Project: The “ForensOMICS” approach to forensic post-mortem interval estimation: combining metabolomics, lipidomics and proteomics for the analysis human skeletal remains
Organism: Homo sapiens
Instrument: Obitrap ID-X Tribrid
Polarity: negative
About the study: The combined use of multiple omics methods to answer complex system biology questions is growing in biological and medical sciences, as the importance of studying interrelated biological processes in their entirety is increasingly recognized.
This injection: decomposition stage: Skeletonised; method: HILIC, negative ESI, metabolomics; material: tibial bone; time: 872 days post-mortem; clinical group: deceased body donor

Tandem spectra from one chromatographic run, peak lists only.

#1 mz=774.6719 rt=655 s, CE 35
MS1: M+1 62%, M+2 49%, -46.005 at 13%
208.844	99
271.227	113
278.245	96
282.770	101
305.240	97
434.868	128
463.285	152
464.288	180
491.327	133
552.764	101
594.378	121
595.381	199
596.383	359
616.706	101
644.771	96
645.824	100
651.735	101
728.478	317
734.734	126
738.695	999
745.353	108
774.672	673

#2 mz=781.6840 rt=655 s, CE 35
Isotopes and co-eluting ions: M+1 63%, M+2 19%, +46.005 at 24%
88.940	7
170.167	11
277.987	15
722.772	17
781.683	999

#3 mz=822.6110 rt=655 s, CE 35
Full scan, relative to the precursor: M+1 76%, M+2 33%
97.118	421
108.012	495
112.088	644
112.143	548
128.944	704
135.956	604
240.940	824
284.337	798
313.306	860
453.343	841
460.485	999
598.877	872

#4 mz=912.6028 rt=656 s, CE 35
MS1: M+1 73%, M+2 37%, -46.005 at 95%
142.861	36
235.166	38
261.253	45
386.885	34
418.691	40
745.508	46
759.523	63
776.549	269
866.597	999

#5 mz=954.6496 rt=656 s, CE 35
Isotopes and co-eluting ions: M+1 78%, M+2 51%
128.861	31
153.051	33
171.983	34
239.074	35
312.876	36
357.186	41
390.837	41
777.545	485
811.764	43
819.582	226
891.627	58
909.542	45
909.646	999

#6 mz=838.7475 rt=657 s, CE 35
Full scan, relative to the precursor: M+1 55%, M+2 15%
162.962	84
234.154	114
241.216	989
396.680	102
550.518	105
700.559	206
701.561	300
702.559	999
783.681	117
792.610	857

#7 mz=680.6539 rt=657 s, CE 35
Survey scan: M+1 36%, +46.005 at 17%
80.005	849
477.393	936
520.979	999
648.126	924

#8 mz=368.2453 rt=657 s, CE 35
68.095	212
71.946	240
110.914	259
199.045	304
224.076	646
251.252	259
269.987	229
285.779	217
296.096	419
311.134	223
324.092	999

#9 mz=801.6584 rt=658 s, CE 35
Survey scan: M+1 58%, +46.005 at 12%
112.985	259
115.015	192
147.907	259
160.947	263
227.200	999
296.233	347
747.197	374
801.659	472

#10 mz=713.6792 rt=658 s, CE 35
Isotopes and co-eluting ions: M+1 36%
151.867	42
174.149	41
199.170	69
214.027	44
216.167	44
221.155	66
225.187	157
253.217	155
325.672	46
386.863	48
536.367	49
610.401	91
713.684	999

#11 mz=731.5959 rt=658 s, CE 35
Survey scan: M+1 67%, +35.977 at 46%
87.934	43
127.897	53
150.094	42
157.074	51
244.838	50
461.308	999
462.286	92
463.291	185
466.517	46
530.361	48
553.341	230
595.387	150
602.555	45
685.438	352
731.601	615

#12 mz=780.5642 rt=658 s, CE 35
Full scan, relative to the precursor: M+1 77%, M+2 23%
85.977	406
90.872	497
108.916	588
110.928	516
116.992	545
120.889	542
144.022	816
162.177	791
237.791	999
240.046	817
281.700	905
291.679	822
304.912	952
313.730	818
351.957	936
387.322	888
392.163	887
399.321	875
529.561	882
553.276	871
583.029	804

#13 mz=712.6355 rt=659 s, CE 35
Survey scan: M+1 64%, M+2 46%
84.026	418
92.930	530
174.956	999
218.896	443
304.914	827
321.758	436
431.341	559
440.889	577
483.230	514

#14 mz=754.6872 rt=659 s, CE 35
85.972	260
94.081	233
113.067	418
128.839	356
132.129	400
222.049	477
281.248	999
459.061	543
708.684	979

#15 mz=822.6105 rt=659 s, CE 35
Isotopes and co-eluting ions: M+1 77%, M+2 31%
90.116	426
99.045	484
136.970	585
178.199	927
238.875	758
252.987	895
326.112	999

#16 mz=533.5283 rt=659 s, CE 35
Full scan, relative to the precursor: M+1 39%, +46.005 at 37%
92.450	34
128.499	30
136.020	30
173.409	245
175.667	29
196.666	30
310.225	31
533.528	999

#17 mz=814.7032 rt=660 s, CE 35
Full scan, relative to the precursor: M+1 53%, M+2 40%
89.088	42
98.908	39
99.998	48
108.974	47
118.032	52
124.066	50
157.856	65
193.191	63
229.167	70
369.335	99
376.431	78
544.220	72
677.283	89
713.890	104
778.727	999
814.704	728

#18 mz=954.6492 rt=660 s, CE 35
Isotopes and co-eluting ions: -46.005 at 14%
504.506	38
505.267	35
643.865	36
687.485	56
776.546	47
777.544	334
785.464	37
818.570	40
819.580	185
891.631	86
909.645	999

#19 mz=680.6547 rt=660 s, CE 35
79.027	703
193.775	778
333.325	719
357.404	730
408.079	999
436.055	919
605.905	809
619.599	922

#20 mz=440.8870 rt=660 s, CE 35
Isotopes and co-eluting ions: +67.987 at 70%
139.070	56
146.960	384
151.082	68
174.955	986
258.792	69
304.913	999

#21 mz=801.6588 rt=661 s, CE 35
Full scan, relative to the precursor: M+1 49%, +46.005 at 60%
151.056	684
185.006	869
186.089	717
197.043	703
199.928	858
220.952	793
278.305	789
314.262	999
465.367	882
713.168	890
735.652	929
750.129	893
769.528	934

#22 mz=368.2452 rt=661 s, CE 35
98.092	181
103.016	159
163.844	163
224.076	480
264.186	191
284.172	169
296.097	490
307.842	171
324.091	999

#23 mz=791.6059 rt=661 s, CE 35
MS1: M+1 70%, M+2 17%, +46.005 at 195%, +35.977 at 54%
92.107	33
92.981	32
94.072	34
96.131	43
99.016	40
105.999	50
108.025	39
113.026	43
188.189	62
264.828	67
274.284	62
346.730	71
627.519	274
655.550	999
745.601	854

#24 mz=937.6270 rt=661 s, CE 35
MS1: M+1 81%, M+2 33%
104.134	55
124.927	67
178.968	82
180.154	100
482.075	94
814.601	119
892.623	999

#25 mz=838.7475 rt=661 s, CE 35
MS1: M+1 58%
98.002	63
109.137	60
109.987	55
111.106	55
115.086	57
116.869	57
142.101	72
241.216	999
318.971	104
330.297	102
603.338	109
700.564	219
701.559	259
702.562	635
792.610	499

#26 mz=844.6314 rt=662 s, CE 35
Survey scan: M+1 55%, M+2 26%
99.019	255
121.165	287
309.689	546
537.577	560
627.518	999
799.108	597

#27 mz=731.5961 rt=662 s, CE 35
103.913	56
120.097	50
147.051	49
187.806	56
221.806	47
269.285	48
461.307	999
462.287	149
463.290	215
552.338	83
553.340	298
592.616	59
594.381	71
595.388	220
685.438	354
731.601	943

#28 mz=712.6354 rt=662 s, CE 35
119.840	372
142.067	411
168.799	387
174.956	999
304.914	702
372.901	482

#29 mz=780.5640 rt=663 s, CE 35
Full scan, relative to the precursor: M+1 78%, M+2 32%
85.005	458
125.998	729
193.881	902
230.855	999
641.836	909

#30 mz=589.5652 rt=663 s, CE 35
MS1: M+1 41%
92.936	331
112.985	772
191.013	333
264.942	346
290.028	325
345.297	335
424.210	367
489.382	315
490.314	350
543.521	835
543.562	999
577.826	377

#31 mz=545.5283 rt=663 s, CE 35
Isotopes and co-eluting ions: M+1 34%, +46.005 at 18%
99.084	27
127.096	32
220.783	27
225.856	31
291.288	31
370.978	33
481.297	63
499.309	131
545.528	999

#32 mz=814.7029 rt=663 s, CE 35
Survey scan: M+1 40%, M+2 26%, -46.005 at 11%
100.919	86
160.155	155
276.694	155
778.727	999
814.702	691

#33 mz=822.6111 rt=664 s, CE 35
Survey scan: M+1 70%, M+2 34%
174.023	678
211.782	633
291.206	739
314.867	999
324.170	747
417.266	932
467.942	934
628.973	814

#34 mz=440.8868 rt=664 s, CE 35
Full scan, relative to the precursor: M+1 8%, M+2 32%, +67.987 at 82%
119.089	54
131.931	49
146.960	183
174.955	999
199.926	52
237.284	47
304.913	640
332.215	52

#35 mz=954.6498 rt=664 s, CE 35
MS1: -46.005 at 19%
202.190	32
248.968	41
303.733	38
337.247	32
338.699	37
384.223	34
408.431	39
761.498	65
777.542	383
802.576	49
819.581	246
879.591	51
909.646	999

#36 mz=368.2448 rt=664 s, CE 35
105.925	256
189.984	265
206.196	256
224.076	322
257.713	306
296.097	699
323.332	305
324.091	999
348.732	276

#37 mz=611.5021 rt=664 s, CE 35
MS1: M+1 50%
134.026	16
142.819	15
220.905	14
419.736	15
425.831	15
433.281	26
505.318	22
524.965	14
611.502	999

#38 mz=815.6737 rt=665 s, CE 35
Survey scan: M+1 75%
88.928	239
98.013	234
113.885	320
113.962	267
129.860	312
138.145	350
144.048	357
205.849	409
223.801	389
241.217	999
257.191	449
339.943	463
779.732	659

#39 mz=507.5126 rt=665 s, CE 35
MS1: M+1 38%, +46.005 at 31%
71.035	39
79.052	37
80.875	45
92.925	45
92.929	38
97.026	38
164.144	39
166.923	43
174.955	64
238.945	42
333.110	46
350.889	50
486.268	50
507.513	999

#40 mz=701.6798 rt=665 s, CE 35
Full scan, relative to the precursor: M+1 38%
91.885	46
92.966	50
152.979	50
213.185	107
214.902	50
227.201	102
241.217	80
245.214	53
255.233	88
262.724	55
289.732	56
363.306	46
484.719	51
487.546	52
655.338	69
701.685	999

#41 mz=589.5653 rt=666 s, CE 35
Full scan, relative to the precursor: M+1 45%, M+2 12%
78.099	378
92.878	347
110.026	366
112.985	422
113.128	405
155.131	327
164.875	350
164.927	302
371.055	346
543.560	999

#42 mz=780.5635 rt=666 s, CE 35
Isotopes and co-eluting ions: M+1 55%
87.902	441
107.919	550
119.159	794
135.919	749
140.186	719
155.169	697
167.930	976
202.958	999
727.594	969
743.861	912

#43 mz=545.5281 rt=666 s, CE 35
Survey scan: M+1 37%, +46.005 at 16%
86.122	41
138.006	38
181.055	39
211.063	60
249.182	37
481.298	80
499.309	146
505.180	42
545.528	999

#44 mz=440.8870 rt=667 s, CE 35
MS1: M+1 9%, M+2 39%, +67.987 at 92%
146.960	370
174.955	999
284.065	55
292.960	57
304.912	855
411.741	60

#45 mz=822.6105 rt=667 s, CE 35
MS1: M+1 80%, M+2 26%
93.971	507
102.981	662
110.935	636
186.107	799
231.836	893
272.955	863
355.971	991
376.027	937
408.969	999

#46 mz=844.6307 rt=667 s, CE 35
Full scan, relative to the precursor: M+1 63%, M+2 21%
91.047	241
110.856	279
112.108	375
134.875	384
291.057	472
322.235	516
627.521	999

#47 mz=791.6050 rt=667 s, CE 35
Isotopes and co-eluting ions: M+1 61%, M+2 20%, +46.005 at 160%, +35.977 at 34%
115.063	47
143.988	52
177.995	61
289.718	67
305.925	64
308.902	78
354.130	66
425.754	81
446.401	79
475.034	81
542.990	70
551.387	67
557.173	67
627.518	306
655.550	999
699.561	130
729.568	85
745.397	193
745.600	605

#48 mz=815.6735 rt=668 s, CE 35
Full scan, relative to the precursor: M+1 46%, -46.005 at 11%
109.095	208
178.027	309
234.753	302
241.216	999
254.745	343
303.242	315
326.370	326
395.402	425
523.111	425
806.793	369

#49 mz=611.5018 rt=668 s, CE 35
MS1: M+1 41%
150.178	22
166.196	24
172.893	19
177.924	21
250.125	22
283.928	20
439.069	21
611.502	999

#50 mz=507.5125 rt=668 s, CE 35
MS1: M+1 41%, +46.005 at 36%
132.094	41
166.923	61
224.257	59
289.808	39
310.759	46
466.020	49
507.513	999

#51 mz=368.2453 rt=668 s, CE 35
199.045	372
224.076	723
230.283	282
268.065	295
296.097	683
296.746	256
308.274	259
324.092	999
346.396	286

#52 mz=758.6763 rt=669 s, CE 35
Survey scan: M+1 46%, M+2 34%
92.123	383
99.856	269
129.868	411
171.179	518
175.920	528
180.006	471
193.890	539
234.962	596
480.739	654
545.394	747
758.675	999

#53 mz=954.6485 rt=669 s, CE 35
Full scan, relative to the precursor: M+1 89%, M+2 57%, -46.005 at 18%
109.021	32
126.155	30
360.863	55
494.353	48
604.465	48
743.328	53
777.545	418
819.582	262
891.627	78
909.646	999

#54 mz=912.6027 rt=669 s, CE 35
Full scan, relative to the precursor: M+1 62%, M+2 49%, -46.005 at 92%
105.129	36
123.882	30
125.117	42
126.097	33
181.205	55
265.750	48
358.886	47
498.673	50
547.857	46
694.524	54
759.524	73
776.548	296
866.597	999

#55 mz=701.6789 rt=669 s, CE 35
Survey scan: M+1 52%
117.051	69
149.091	67
172.938	70
185.155	87
188.915	70
198.901	78
199.171	117
213.185	80
227.202	107
241.217	89
253.217	88
421.431	74
486.552	66
506.805	78
587.578	78
627.763	80
629.022	74
652.864	74
701.685	999

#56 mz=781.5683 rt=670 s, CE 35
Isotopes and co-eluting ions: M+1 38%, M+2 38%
92.052	119
102.846	137
116.210	136
119.504	158
126.711	175
147.292	242
147.302	382
147.311	734
147.321	388
147.329	344
147.338	200
157.749	185
170.619	173
173.401	545
173.410	999
190.739	199
258.444	225
569.636	232
687.120	262

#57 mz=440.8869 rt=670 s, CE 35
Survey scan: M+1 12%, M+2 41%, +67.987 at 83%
119.046	46
132.128	44
146.960	239
174.955	999
304.913	819
335.185	53

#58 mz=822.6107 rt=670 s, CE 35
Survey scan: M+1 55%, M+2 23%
129.035	620
132.891	693
263.149	914
366.156	999
500.784	935

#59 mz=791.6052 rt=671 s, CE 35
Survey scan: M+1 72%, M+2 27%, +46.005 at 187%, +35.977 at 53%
99.854	43
120.004	50
126.032	58
161.166	58
161.174	64
198.186	67
627.518	203
655.550	999
656.496	92
699.560	81
745.600	718

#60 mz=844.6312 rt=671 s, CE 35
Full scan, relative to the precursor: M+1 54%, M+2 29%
94.074	426
144.811	663
145.855	677
200.778	716
208.264	695
327.056	791
416.952	777
459.785	999
638.682	895
678.703	868
683.592	878

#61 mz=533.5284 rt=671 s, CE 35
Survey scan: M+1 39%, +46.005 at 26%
85.744	59
98.440	61
119.875	68
138.464	61
143.454	54
173.407	632
201.441	70
251.622	62
533.529	999

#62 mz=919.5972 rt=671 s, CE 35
741.604	999
873.700	344

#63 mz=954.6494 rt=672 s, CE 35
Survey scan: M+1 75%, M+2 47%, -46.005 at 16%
109.870	33
140.919	36
427.962	48
438.301	43
777.543	377
795.566	54
802.567	52
819.582	271
891.623	66
909.645	999
